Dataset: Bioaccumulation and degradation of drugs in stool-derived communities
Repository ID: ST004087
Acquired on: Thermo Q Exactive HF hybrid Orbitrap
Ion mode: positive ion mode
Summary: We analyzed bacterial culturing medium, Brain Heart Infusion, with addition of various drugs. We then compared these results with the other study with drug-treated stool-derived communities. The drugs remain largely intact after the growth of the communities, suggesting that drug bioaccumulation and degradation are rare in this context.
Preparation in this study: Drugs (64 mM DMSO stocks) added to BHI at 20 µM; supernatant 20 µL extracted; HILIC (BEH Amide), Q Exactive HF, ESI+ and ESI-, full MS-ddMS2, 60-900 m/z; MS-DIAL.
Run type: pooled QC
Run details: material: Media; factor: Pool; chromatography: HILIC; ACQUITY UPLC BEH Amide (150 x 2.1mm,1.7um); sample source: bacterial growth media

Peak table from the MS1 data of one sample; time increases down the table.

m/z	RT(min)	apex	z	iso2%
547.2490	2.52	1.1e6	1	-
165.0547	2.52	1.0e6	-	-
136.0758	2.52	1.0e6	-	-
430.0078	2.52	9.8e5	-	-
705.9499	2.52	7.0e5	-	-
215.1269	2.52	6.0e5	-	-
369.0988	2.52	6.0e5	-	-
573.0609	2.52	5.9e5	-	-
505.0735	2.52	5.5e5	-	-
569.2308	2.52	5.3e5	-	-
236.1119	2.52	4.8e5	-	-
497.9943	2.52	4.7e5	-	-
703.3044	2.52	4.6e5	1	-
841.9239	2.52	3.8e5	-	-
307.0837	2.52	3.5e5	-	-
501.9876	2.53	2.5e6	1	-
185.1149	2.53	2.2e6	-	-
566.8891	2.53	2.2e6	1	-
569.9752	2.53	1.6e6	-	-
301.1110	2.53	1.1e6	-	-
170.1005	2.53	1.0e6	-	-
119.0835	2.53	1.0e6	-	-
637.9623	2.53	9.9e5	-	-
437.0860	2.53	9.7e5	-	-
176.0658	2.53	9.5e5	-	-
132.0034	2.53	6.6e5	-	-
773.9371	2.53	4.9e5	-	-
218.1517	2.53	4.7e5	-	-
203.0768	2.53	4.0e5	-	-
126.1367	2.53	3.1e6	1	-
206.0401	2.53	6.1e5	-	-
105.0426	2.53	4.5e5	-	-
449.0497	2.53	3.9e5	-	-
523.2111	2.53	3.7e5	-	-
146.1176	2.54	4.8e6	-	-
301.0749	2.54	3.0e6	-	-
445.9639	2.54	1.6e6	-	-
369.0622	2.54	1.5e6	-	-
521.1600	2.54	1.2e6	-	-
513.9512	2.54	9.3e5	-	-
399.2354	2.54	9.2e5	-	-
376.1871	2.54	9.2e5	-	-
313.0748	2.54	8.1e5	-	-
345.1010	2.54	7.0e5	-	-
437.0491	2.54	6.7e5	-	-
331.0853	2.54	6.6e5	-	-
589.1471	2.54	6.3e5	-	-
80.1314	2.54	6.2e5	-	-
541.1680	2.54	5.3e5	-	-
431.9844	2.54	4.9e5	-	-
274.0275	2.54	4.7e5	-	-
343.0490	2.54	4.4e5	-	-
513.2325	2.54	4.0e5	-	-
424.2174	2.54	3.9e5	-	-
402.1243	2.54	3.7e5	-	-
309.9887	2.54	5.3e6	1	-
233.0874	2.54	4.9e6	1	-
228.0220	2.54	2.4e6	-	-
377.9763	2.54	2.4e6	-	-
296.0094	2.54	1.8e6	-	-
497.2046	2.54	1.6e6	-	-
180.0744	2.54	1.5e6	-	-
216.0219	2.54	1.2e6	-	-
277.1135	2.54	1.2e6	-	-
279.1340	2.54	1.1e6	-	-
330.1401	2.54	8.4e5	-	-
491.2504	2.54	8.0e5	-	-
340.1849	2.54	7.2e5	-	-
296.1585	2.54	6.7e5	-	-
263.0979	2.54	6.5e5	-	-
381.0622	2.54	6.2e5	-	-
519.1859	2.54	6.0e5	-	-
284.0093	2.54	5.8e5	-	-
275.0616	2.54	5.6e5	-	-
363.9969	2.54	5.5e5	-	-
394.1588	2.54	5.4e5	-	-
581.9383	2.54	5.4e5	-	-
398.1279	2.54	4.7e5	-	-
338.1190	2.54	4.7e5	-	-
304.1243	2.54	4.7e5	-	-
356.1798	2.54	4.6e5	-	-
351.9973	2.54	4.2e5	-	-
148.0346	2.55	3.4e6	-	-
499.1777	2.55	1.9e6	1	-
255.1318	2.55	1.4e6	-	-
209.0922	2.55	7.5e5	-	-
245.1498	2.55	7.2e5	-	-
280.1377	2.55	4.6e5	-	-
477.1959	2.56	5.3e6	1	-
311.0591	2.56	1.7e6	-	-
272.1606	2.56	1.3e6	-	-
393.0261	2.56	8.6e5	-	-
372.1767	2.56	8.0e5	-	-
380.1430	2.56	8.0e5	-	-
186.0874	2.56	7.6e5	-	-
555.2451	2.56	6.8e5	-	-
173.0922	2.56	6.6e5	-	-
379.0464	2.56	6.6e5	-	-
552.2154	2.56	6.5e5	-	-
68.0500	2.56	6.0e5	-	-
384.1124	2.56	5.6e5	-	-
467.1751	2.56	5.6e5	-	-
536.2694	2.56	4.9e5	-	-
215.0404	2.56	4.8e5	-	-
528.3027	2.56	4.4e5	-	-
648.2629	2.56	3.7e5	-	-
69.0340	2.56	3.6e6	-	-
184.0945	2.56	3.6e6	-	-
475.2224	2.56	3.2e6	1	-
227.1027	2.56	3.0e6	1	-
221.0956	2.56	2.4e6	-	-
247.0803	2.56	2.3e6	-	-
325.0385	2.56	2.2e6	-	-
530.2338	2.56	2.1e6	1	-
167.0816	2.56	2.0e6	-	-
358.1611	2.56	2.0e6	-	-
360.2130	2.56	1.7e6	-	-
84.0812	2.56	1.5e6	-	-
501.2195	2.56	1.5e6	-	-
225.0347	2.56	1.3e6	-	-
514.2877	2.56	1.3e6	1	-
626.2802	2.56	1.2e6	1	-
231.0978	2.56	1.0e6	-	-
138.0526	2.56	1.0e6	-	-
274.1763	2.56	1.0e6	-	-
316.1870	2.56	9.9e5	-	-
249.0848	2.56	9.8e5	-	-
126.0221	2.56	9.2e5	-	-
318.2025	2.56	8.8e5	-	-
402.2347	2.56	8.4e5	-	-
445.1931	2.56	7.8e5	1	-
143.1181	2.56	7.5e5	-	-
271.0403	2.56	7.3e5	-	-
523.2008	2.56	6.9e5	-	-
326.1692	2.56	6.8e5	-	-
593.2540	2.56	6.8e5	-	-
418.1459	2.56	6.7e5	-	-
344.1453	2.56	6.7e5	-	-
338.1691	2.56	6.4e5	-	-
382.1956	2.56	5.9e5	-	-
358.1975	2.56	5.6e5	-	-
318.1486	2.56	4.9e5	-	-
619.2706	2.56	4.8e5	-	-
116.4219	2.56	4.7e5	-	-
498.2072	2.56	4.3e5	-	-
374.2288	2.56	4.3e5	-	-
264.1080	2.56	4.3e5	-	-
440.1277	2.56	4.1e5	-	-
126.0542	2.56	4.0e5	-	-
492.2547	2.56	3.8e5	-	-
163.1098	2.56	3.5e5	-	-
604.2976	2.57	4.9e6	1	6
354.0774	2.57	2.9e6	-	-
205.0685	2.57	2.6e6	-	-
303.0565	2.57	2.0e6	-	-
199.1079	2.57	2.0e6	-	-
101.0601	2.57	1.9e6	-	-
628.3300	2.57	1.2e6	1	-
571.2725	2.57	1.2e6	-	-
431.1888	2.57	7.2e5	-	-
153.0660	2.57	7.0e5	-	-
243.0775	2.57	7.0e5	-	-
244.0796	2.57	6.6e5	-	-
105.0679	2.57	5.6e5	-	-
328.1504	2.57	5.0e5	-	-
197.0535	2.57	4.9e5	-	-
375.1875	2.57	4.6e5	-	-
429.1982	2.57	4.4e5	-	-
273.1447	2.57	4.1e5	-	-
288.1069	2.58	5.2e6	-	-
316.1369	2.58	2.9e6	-	-
100.0760	2.58	2.2e6	-	-
433.2424	2.58	2.1e6	1	-
327.1166	2.58	1.5e6	-	-
274.0913	2.58	1.5e6	-	-
277.0898	2.58	1.0e6	-	-
499.2202	2.58	7.9e5	-	-
477.2380	2.58	7.1e5	-	-
212.0919	2.58	4.1e5	-	-
225.0984	2.59	4.3e6	-	-
312.1531	2.59	3.3e6	-	-
229.1184	2.59	2.2e6	-	-
282.1426	2.59	2.0e6	-	-
371.2291	2.59	2.0e6	1	-
365.1800	2.59	1.8e6	-	-
379.1957	2.59	1.3e6	-	-
276.1444	2.59	1.1e6	-	-
553.3346	2.59	1.1e6	-	-
381.2113	2.59	1.0e6	-	-
275.1004	2.59	1.0e6	-	-
198.0974	2.59	9.5e5	-	-
510.2330	2.59	9.1e5	-	-
326.1823	2.59	7.6e5	-	-
405.2126	2.59	7.4e5	-	-
462.2335	2.59	6.9e5	-	-
273.0884	2.59	6.5e5	-	-
339.1649	2.59	6.4e5	-	-
518.2459	2.59	6.0e5	-	-
575.3163	2.59	6.0e5	-	-
650.3121	2.59	5.7e5	-	-
353.1805	2.59	5.6e5	-	-
422.2005	2.59	4.3e5	-	-
242.1500	2.59	4.1e5	-	-
305.1345	2.59	3.9e5	-	-
302.1115	2.59	3.8e5	-	-
346.1374	2.59	3.6e5	-	-
252.1093	2.59	4.9e6	-	-
706.3749	2.59	4.2e6	1	-
253.1186	2.59	3.9e6	1	-
356.1454	2.59	3.2e6	1	-
295.1291	2.59	2.1e6	-	-
329.1820	2.59	2.0e6	-	-
325.1486	2.59	1.9e6	-	-
281.0744	2.59	1.8e6	-	-
607.3069	2.59	1.5e6	1	-
148.0969	2.59	1.5e6	-	-
354.1645	2.59	1.5e6	-	-
359.2291	2.59	1.5e6	-	-
557.8188	2.59	1.4e6	2	-
330.1299	2.59	1.3e6	-	-
378.1276	2.59	1.1e6	-	-
342.1640	2.59	1.1e6	-	-
472.2058	2.59	1.0e6	-	-
334.1975	2.59	1.0e6	-	-
291.1550	2.59	9.0e5	-	-
421.2559	2.59	8.7e5	-	-
368.1804	2.59	8.6e5	-	-
218.1137	2.59	7.0e5	-	-
111.5896	2.59	6.9e5	-	-
132.0767	2.59	6.5e5	-	-
463.2173	2.59	6.5e5	-	-
324.1551	2.59	6.2e5	-	-
417.2346	2.59	6.0e5	-	-
236.9983	2.59	5.7e5	-	-
174.0874	2.59	5.6e5	-	-
347.1563	2.59	5.1e5	-	-
281.1132	2.59	5.1e5	-	-
451.2170	2.59	4.6e5	-	-
208.1809	2.59	3.5e5	-	-
585.3245	2.60	5.0e6	1	-
144.1020	2.60	4.7e6	-	-
346.1977	2.60	2.9e6	1	-
690.3438	2.60	2.5e6	1	-
728.3053	2.60	1.9e6	1	-
330.1662	2.60	1.4e6	-	-
310.1762	2.60	1.4e6	-	-
430.2662	2.60	8.4e5	-	-
470.3338	2.60	8.3e5	-	-
479.2979	2.60	8.2e5	-	-
447.2602	2.60	8.0e5	-	-
561.2856	2.60	6.3e5	-	-
329.2184	2.60	5.3e5	-	-
284.1607	2.60	5.0e5	-	-
230.0960	2.60	5.0e5	-	-
229.1296	2.60	4.6e5	-	-
377.1924	2.60	4.6e5	-	-
419.2449	2.60	4.5e5	-	-
677.3986	2.60	4.4e5	-	-
413.2032	2.60	4.3e5	-	-
367.1961	2.60	4.3e5	-	-
88.0761	2.60	4.2e5	-	-
380.1815	2.60	4.0e5	-	-
422.2138	2.60	3.7e5	-	-
160.0970	2.60	3.6e5	-	-
668.3620	2.61	5.3e6	1	10
488.2511	2.61	3.8e6	1	-
134.0813	2.61	3.8e6	-	-
207.0799	2.61	3.2e6	-	-
251.1062	2.61	2.2e6	-	-
345.2135	2.61	1.9e6	-	-
664.3282	2.61	1.6e6	1	-
391.1976	2.61	1.5e6	-	-
102.0553	2.61	1.2e6	-	-
471.1892	2.61	1.2e6	-	-
776.3470	2.61	1.2e6	1	-
395.2029	2.61	9.5e5	-	-
527.3189	2.61	6.5e5	-	-
365.1924	2.61	6.3e5	-	-
429.2348	2.61	6.1e5	-	-
401.2397	2.61	6.1e5	-	-
293.1134	2.61	6.0e5	-	-
321.1852	2.61	6.0e5	-	-
375.2241	2.61	5.5e5	-	-
316.1269	2.61	5.1e5	-	-
542.2461	2.61	5.0e5	-	-
227.1392	2.61	5.0e5	-	-
557.3297	2.61	4.1e5	-	-
286.1401	2.61	4.0e5	-	-
431.2499	2.61	3.8e5	-	-
304.1700	2.61	3.6e5	-	-
497.2546	2.61	3.5e5	-	-
294.1450	2.61	5.3e6	1	-
129.1024	2.61	4.1e6	-	-
454.2664	2.61	3.0e6	1	-
197.0896	2.61	2.1e6	-	-
190.1074	2.61	1.7e6	-	-
213.1235	2.61	1.3e6	-	-
373.2084	2.61	1.3e6	-	-
148.0427	2.61	9.6e5	-	-
157.0973	2.61	9.0e5	-	-
337.1608	2.61	8.8e5	-	-
368.2296	2.61	8.3e5	-	-
298.1376	2.61	7.1e5	-	-
415.2191	2.61	6.7e5	-	-
405.1801	2.61	6.2e5	-	-
417.1920	2.61	4.7e5	-	-
399.2241	2.61	4.4e5	-	-
322.1432	2.61	3.9e5	-	-
283.1272	2.62	3.2e6	1	-
127.0504	2.62	2.8e6	-	-
387.2716	2.62	2.6e6	1	-
603.3139	2.62	2.6e6	1	-
304.1868	2.62	2.6e6	-	-
258.1450	2.62	2.6e6	-	-
351.1764	2.62	2.6e6	1	-
401.2873	2.62	2.4e6	1	-
578.2492	2.62	2.4e6	1	-
385.2197	2.62	2.4e6	-	-
343.1978	2.62	2.3e6	1	-
302.1712	2.62	2.0e6	-	-
447.2445	2.62	1.2e6	-	-
632.3230	2.62	9.8e5	-	-
594.3246	2.62	9.0e5	-	-
413.2395	2.62	8.6e5	-	-
435.2457	2.62	6.2e5	-	-
288.1192	2.62	6.0e5	-	-
176.1042	2.62	6.0e5	-	-
471.2201	2.62	6.0e5	-	-
446.2614	2.62	5.8e5	-	-
310.1399	2.62	5.8e5	-	-
240.1344	2.62	5.5e5	-	-
784.9380	2.62	5.5e5	2	-
272.1242	2.62	4.1e5	-	-
245.0770	2.63	5.3e6	-	-
217.0820	2.63	4.8e6	-	-
169.0972	2.63	4.1e6	1	-
407.2290	2.63	2.0e6	1	-
336.1588	2.63	1.3e6	-	-
477.2194	2.63	1.1e6	-	-
285.1447	2.63	1.0e6	-	-
102.1281	2.63	9.6e5	-	-
366.1776	2.63	9.5e5	-	-
355.1977	2.63	9.5e5	-	-
112.0998	2.63	9.4e5	-	-
409.1823	2.63	9.3e5	-	-
152.0707	2.63	9.0e5	-	-
521.2822	2.63	8.1e5	-	-
65.2854	2.63	7.9e5	-	-
520.2979	2.63	7.6e5	-	-
568.2729	2.63	6.7e5	-	-
776.4253	2.63	6.3e5	2	-
65.2865	2.63	6.1e5	-	-
314.1348	2.63	6.0e5	-	-
513.3031	2.63	5.8e5	-	-
505.2144	2.63	5.7e5	-	-
821.3857	2.63	5.2e5	-	-
122.0814	2.63	4.5e5	-	-
883.4916	2.63	4.4e5	-	-
262.1420	2.63	4.3e5	-	-
472.2772	2.63	4.0e5	-	-
856.4416	2.63	4.3e6	1	10
312.1112	2.63	3.1e6	1	-
247.1404	2.63	2.6e6	-	-
763.9134	2.63	1.4e6	2	-
506.2984	2.63	1.3e6	1	-
256.1292	2.63	7.6e5	-	-
329.1456	2.63	6.3e5	-	-
534.2592	2.63	5.4e5	-	-
376.1542	2.63	4.8e5	-	-
556.3088	2.63	4.1e5	-	-
351.1655	2.63	4.1e5	-	-
253.1123	2.63	4.1e5	-	-
663.3834	2.63	3.5e5	-	-
290.1712	2.64	4.9e6	1	-
320.1818	2.64	4.7e6	-	-
279.1374	2.64	4.5e6	-	-
303.1454	2.64	4.2e6	-	-
277.0854	2.64	3.5e6	1	-
578.2855	2.64	2.9e6	1	-
280.0905	2.64	1.3e6	-	-
761.4363	2.64	1.2e6	2	-
408.1980	2.64	1.0e6	-	-
319.1698	2.64	8.7e5	-	-
265.1217	2.64	8.2e5	-	-
393.2497	2.64	7.7e5	-	-
878.4230	2.64	7.5e5	-	-
280.1296	2.64	6.2e5	-	-
171.1129	2.64	5.7e5	-	-
535.2507	2.64	5.0e5	-	-
331.1610	2.64	4.4e5	-	-
382.2450	2.64	4.3e5	-	-
289.1873	2.64	3.9e5	-	-
314.1821	2.64	3.5e5	-	-
276.1555	2.65	4.3e6	1	-
366.2137	2.65	3.5e6	1	-
337.6792	2.65	2.2e6	2	-
504.2463	2.65	2.0e6	1	-
436.2167	2.65	1.6e6	-	-
400.2190	2.65	1.3e6	-	-
239.1503	2.65	1.1e6	-	-
